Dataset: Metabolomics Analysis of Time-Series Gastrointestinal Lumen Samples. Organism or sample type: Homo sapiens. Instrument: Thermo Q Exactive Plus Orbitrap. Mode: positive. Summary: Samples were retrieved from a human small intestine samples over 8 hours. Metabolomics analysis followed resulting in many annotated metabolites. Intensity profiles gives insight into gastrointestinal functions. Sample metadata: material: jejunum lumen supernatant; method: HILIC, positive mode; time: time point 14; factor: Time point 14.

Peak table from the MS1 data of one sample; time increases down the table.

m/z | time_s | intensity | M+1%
222.134 | 436 | 2.5e5 | -
75.100 | 436 | 1.8e6 | -
250.166 | 436 | 3.2e5 | -
307.166 | 436 | 2.7e5 | -
113.108 | 437 | 2.4e6 | -
141.001 | 437 | 1.9e6 | -
206.136 | 437 | 4.9e5 | -
152.071 | 437 | 5.8e5 | -
200.074 | 437 | 3.9e5 | -
74.094 | 437 | 3.4e5 | -
411.261 | 437 | 3.3e5 | -
96.159 | 438 | 1.6e6 | -
126.137 | 438 | 1.2e6 | -
116.107 | 438 | 1.0e6 | -
185.196 | 438 | 9.9e5 | -
176.140 | 438 | 5.7e5 | -
128.140 | 438 | 5.4e5 | -
149.125 | 438 | 3.4e5 | -
140.069 | 438 | 2.8e5 | -
64.103 | 438 | 2.8e5 | -
176.066 | 438 | 2.6e5 | -
88.076 | 438 | 2.3e6 | -
237.088 | 438 | 3.3e5 | -
212.092 | 438 | 2.6e5 | -
102.128 | 439 | 1.5e6 | -
141.159 | 439 | 1.0e6 | -
196.097 | 439 | 7.8e5 | 12
95.153 | 439 | 4.4e5 | -
115.087 | 440 | 7.9e5 | -
214.145 | 440 | 4.3e5 | -
230.097 | 440 | 3.7e5 | -
377.085 | 440 | 3.0e5 | -
433.133 | 440 | 2.5e5 | -
186.129 | 440 | 2.4e5 | -
238.108 | 440 | 1.6e6 | 11
113.108 | 441 | 2.5e6 | -
514.325 | 441 | 2.5e5 | -
228.124 | 442 | 7.1e5 | -
347.096 | 442 | 2.6e5 | -
88.076 | 442 | 2.2e6 | -
98.097 | 442 | 1.1e6 | 4
100.112 | 442 | 6.4e5 | -
479.299 | 442 | 5.4e5 | 23
102.128 | 443 | 1.4e6 | -
330.167 | 443 | 4.9e5 | -
396.214 | 443 | 4.6e5 | 19
87.092 | 443 | 3.1e5 | -
281.150 | 443 | 1.0e6 | 15
237.124 | 443 | 9.0e5 | 12
224.114 | 443 | 8.7e5 | 8
246.096 | 443 | 8.4e5 | 11
72.081 | 444 | 7.6e5 | -
277.117 | 444 | 2.6e5 | -
129.122 | 445 | 2.0e6 | 6
255.135 | 445 | 5.2e5 | -
112.095 | 445 | 4.7e5 | -
141.001 | 445 | 2.0e6 | -
116.107 | 445 | 9.5e5 | 11
88.112 | 446 | 7.1e5 | -
74.085 | 446 | 3.4e5 | -
88.076 | 446 | 2.2e6 | -
129.122 | 446 | 1.5e6 | -
214.145 | 446 | 4.0e5 | -
214.031 | 446 | 3.8e5 | -
251.139 | 446 | 3.6e5 | -
74.108 | 446 | 3.3e5 | -
240.124 | 447 | 1.6e6 | 14
100.112 | 447 | 5.6e5 | -
220.097 | 447 | 1.1e6 | 14
116.107 | 448 | 1.0e6 | -
212.129 | 449 | 7.9e5 | 12
267.135 | 449 | 2.4e5 | -
113.108 | 449 | 2.4e6 | -
366.156 | 449 | 1.1e6 | 24
198.113 | 449 | 5.5e5 | -
217.155 | 449 | 9.1e5 | 11
216.123 | 449 | 3.9e5 | -
347.096 | 450 | 3.7e5 | -
282.121 | 451 | 1.3e6 | 13
244.112 | 451 | 1.5e6 | 12
102.128 | 451 | 1.5e6 | -
150.059 | 451 | 1.1e6 | -
88.112 | 451 | 7.5e5 | -
295.166 | 452 | 2.1e6 | 17
276.135 | 452 | 5.0e5 | -
133.032 | 452 | 2.5e5 | -
139.052 | 452 | 8.7e5 | 6
72.081 | 452 | 8.6e5 | -
141.082 | 452 | 4.8e5 | -
214.035 | 452 | 4.1e5 | -
196.109 | 452 | 3.4e5 | -
157.103 | 452 | 3.3e5 | -
202.073 | 452 | 3.1e5 | -
279.135 | 452 | 2.6e5 | -
176.011 | 452 | 2.5e5 | -
88.076 | 453 | 2.2e6 | -
298.116 | 453 | 2.4e5 | -
115.123 | 453 | 1.7e6 | -
102.128 | 453 | 1.4e6 | -
160.097 | 453 | 1.0e6 | 10
407.117 | 453 | 6.7e5 | 12
214.148 | 453 | 5.1e5 | -
237.124 | 454 | 8.2e5 | 13
167.082 | 454 | 4.6e5 | -
390.117 | 456 | 2.6e5 | -
70.065 | 456 | 1.1e6 | -
86.060 | 456 | 8.4e5 | -
385.162 | 456 | 2.7e5 | -
311.122 | 457 | 8.8e5 | 13
103.087 | 457 | 4.2e5 | -
135.102 | 458 | 5.6e5 | 5
187.108 | 458 | 2.3e6 | 9
88.112 | 458 | 7.2e5 | -
351.033 | 458 | 5.2e5 | -
74.108 | 458 | 3.7e5 | -
194.118 | 459 | 2.0e6 | -
115.123 | 459 | 1.7e6 | -
70.065 | 459 | 1.5e6 | -
74.094 | 459 | 3.4e5 | -
223.108 | 459 | 2.7e5 | -
113.108 | 461 | 2.4e6 | -
72.081 | 461 | 8.1e5 | -
267.135 | 461 | 2.5e5 | -
88.076 | 461 | 2.1e6 | -
118.065 | 461 | 1.7e6 | -
117.139 | 462 | 7.7e5 | 10
114.092 | 462 | 7.5e5 | -
315.039 | 462 | 7.2e5 | 12
309.032 | 462 | 2.5e5 | -
207.059 | 462 | 5.4e5 | -
70.065 | 463 | 2.1e6 | -
246.096 | 463 | 8.3e5 | 8
100.112 | 463 | 5.6e5 | -
487.144 | 463 | 4.1e5 | -
102.128 | 463 | 1.5e6 | -
274.177 | 463 | 2.7e5 | -
158.118 | 464 | 2.9e5 | -
116.107 | 465 | 1.6e6 | -
114.092 | 465 | 7.9e5 | -
156.150 | 465 | 4.4e5 | 16
115.123 | 465 | 1.9e6 | -
118.065 | 465 | 1.7e6 | -
145.170 | 465 | 9.9e5 | -
180.050 | 465 | 8.8e5 | -
88.112 | 465 | 7.5e5 | -
100.112 | 465 | 5.7e5 | 6
158.068 | 465 | 4.0e5 | -
147.113 | 465 | 3.4e5 | -
190.098 | 466 | 8.7e5 | 11
203.140 | 466 | 7.7e5 | -
90.977 | 466 | 5.6e5 | -
202.108 | 466 | 4.5e5 | -
160.097 | 466 | 4.0e5 | -
214.130 | 466 | 2.9e5 | -
233.150 | 466 | 3.1e5 | -
226.046 | 466 | 3.1e5 | -
80.131 | 467 | 9.8e5 | -
122.109 | 467 | 6.4e5 | -
64.016 | 467 | 5.2e5 | -
146.093 | 468 | 7.4e5 | -
215.140 | 468 | 6.3e5 | 14
182.082 | 468 | 1.5e6 | 10
118.065 | 469 | 1.7e6 | -
64.016 | 469 | 1.6e6 | -
116.071 | 469 | 2.0e6 | -
72.081 | 470 | 1.4e6 | -
122.109 | 470 | 1.0e6 | -
189.124 | 470 | 9.8e5 | -
237.124 | 470 | 3.7e5 | -
241.155 | 470 | 2.2e6 | -
146.118 | 470 | 4.4e5 | -
64.016 | 471 | 2.3e6 | 4
116.071 | 471 | 2.1e6 | 7
77.109 | 471 | 7.3e5 | -
236.150 | 471 | 5.4e5 | 9
736.858 | 471 | 3.0e5 | -
166.087 | 471 | 2.4e5 | -
220.168 | 471 | 3.1e5 | -
430.915 | 472 | 2.5e6 | 8
294.940 | 472 | 2.4e6 | -
102.128 | 472 | 1.6e6 | -
170.101 | 472 | 1.5e6 | 9
498.902 | 472 | 1.4e6 | 8
566.890 | 472 | 1.1e6 | -
702.865 | 472 | 7.6e5 | -
222.113 | 472 | 6.9e5 | -
162.051 | 472 | 6.3e5 | -
770.853 | 472 | 6.3e5 | 7
838.841 | 472 | 6.0e5 | -
218.152 | 472 | 4.8e5 | 11
306.076 | 472 | 4.8e5 | -
167.079 | 472 | 4.4e5 | -
379.122 | 472 | 3.5e5 | -
173.079 | 472 | 3.4e5 | -
184.095 | 472 | 3.4e5 | -
242.159 | 472 | 3.0e5 | -
804.846 | 472 | 3.0e5 | -
125.131 | 472 | 2.5e5 | -
266.161 | 472 | 1.1e6 | -
225.035 | 472 | 6.1e5 | -
